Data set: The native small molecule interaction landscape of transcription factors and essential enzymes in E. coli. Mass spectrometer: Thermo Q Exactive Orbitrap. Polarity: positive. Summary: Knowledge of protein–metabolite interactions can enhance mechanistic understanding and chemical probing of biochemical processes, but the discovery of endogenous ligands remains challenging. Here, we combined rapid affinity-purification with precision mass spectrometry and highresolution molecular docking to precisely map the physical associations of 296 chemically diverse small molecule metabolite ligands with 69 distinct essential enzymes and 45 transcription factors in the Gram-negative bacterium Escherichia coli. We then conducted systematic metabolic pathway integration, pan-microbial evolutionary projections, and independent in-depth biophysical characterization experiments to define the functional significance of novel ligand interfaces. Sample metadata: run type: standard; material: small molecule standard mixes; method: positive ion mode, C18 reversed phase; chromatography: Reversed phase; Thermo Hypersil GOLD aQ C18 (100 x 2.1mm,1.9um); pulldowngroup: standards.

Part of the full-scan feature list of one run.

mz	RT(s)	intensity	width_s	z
457.243	397	1.2e5	9	-
379.282	397	1.1e5	10	-
427.290	397	1.1e5	5	-
717.599	397	1.1e5	5	1
399.327	397	1.1e5	12	-
486.264	397	1.1e5	4	-
773.588	397	1.0e5	5	-
439.255	397	1.0e5	5	-
481.222	397	9.7e4	5	-
472.248	397	9.7e4	4	-
463.235	397	8.5e4	6	-
711.647	397	8.4e4	4	-
458.244	397	8.3e4	6	-
415.259	397	8.3e4	7	-
465.430	397	8.3e4	10	-
771.543	397	8.1e4	4	-
414.347	397	7.6e4	54	-
390.357	397	7.3e4	5	-
440.323	397	6.6e4	44	-
443.354	397	6.1e4	53	-
395.278	397	6.1e4	9	-
450.304	397	5.5e4	4	-
441.339	397	5.0e4	38	-
522.226	397	4.9e4	4	-
471.194	397	4.9e4	4	-
309.278	397	4.8e4	89	-
465.316	397	4.7e4	6	-
408.232	397	4.6e4	5	-
457.370	397	4.4e4	36	-
311.147	397	4.4e4	35	-
415.357	397	4.3e4	4	-
261.221	397	3.7e4	8	-
165.127	397	3.5e4	8	-
298.310	398	1.0e5	7	-
409.311	399	1.3e5	64	-
418.174	399	1.0e5	12	-
387.328	399	5.2e4	53	-
219.063	399	4.1e4	32	-
531.386	399	3.6e4	10	-
423.130	400	5.6e4	18	-
393.318	400	3.7e4	53	-
423.327	401	1.9e5	44	1
150.026	401	1.9e5	5	-
456.346	401	1.6e5	5	-
464.373	401	1.6e5	6	1
518.233	401	1.6e5	5	-
437.312	401	1.2e5	49	-
453.338	401	7.9e4	63	-
449.336	401	7.3e4	4	-
205.970	401	6.1e4	121	-
323.293	401	5.3e4	55	-
179.143	401	3.9e4	10	-
297.131	401	3.4e4	27	-
181.049	402	2.3e5	6	-
429.239	402	1.8e5	4	-
261.148	402	1.3e5	5	-
445.278	402	7.9e4	32	-
467.354	402	6.7e4	70	-
397.292	402	5.9e4	12	-
571.460	402	4.6e4	11	-
295.152	402	4.3e4	46	-
364.311	402	4.3e4	32	-
463.414	402	3.4e4	24	-
642.210	403	6.8e4	6	-
421.330	403	5.3e4	16	-
363.325	403	3.8e4	7	-
644.494	403	3.6e4	13	-
259.190	404	1.2e5	7	-
409.292	404	6.4e4	7	-
253.180	404	4.2e4	17	-
408.368	404	3.7e4	13	-
357.066	404	3.6e4	5	-
445.120	405	1.5e5	6	1
776.232	405	5.7e4	4	-
557.152	405	5.6e4	4	-
241.180	405	4.2e4	7	-
389.268	405	3.4e4	14	-
321.316	405	3.3e4	9	-
549.238	406	1.9e5	6	1
417.322	406	9.0e4	59	-
502.332	406	6.9e4	4	-
407.313	406	6.3e4	30	-
283.226	406	2.9e4	11	-
339.326	407	5.6e4	23	-
523.471	407	4.9e4	13	-
321.131	407	3.4e4	10	-
481.284	408	2.0e5	5	-
403.240	408	1.5e5	5	-
476.329	408	1.1e5	5	-
511.295	408	1.0e5	5	-
504.360	408	7.6e4	6	-
693.454	408	5.2e4	4	-
431.337	408	4.6e4	46	-
349.181	408	4.0e4	14	-
251.164	408	3.6e4	52	-
215.089	408	3.2e4	8	-
225.111	408	3.0e4	6	-
372.347	409	1.7e5	13	1
428.393	409	4.2e4	31	-
367.357	409	3.4e4	8	-
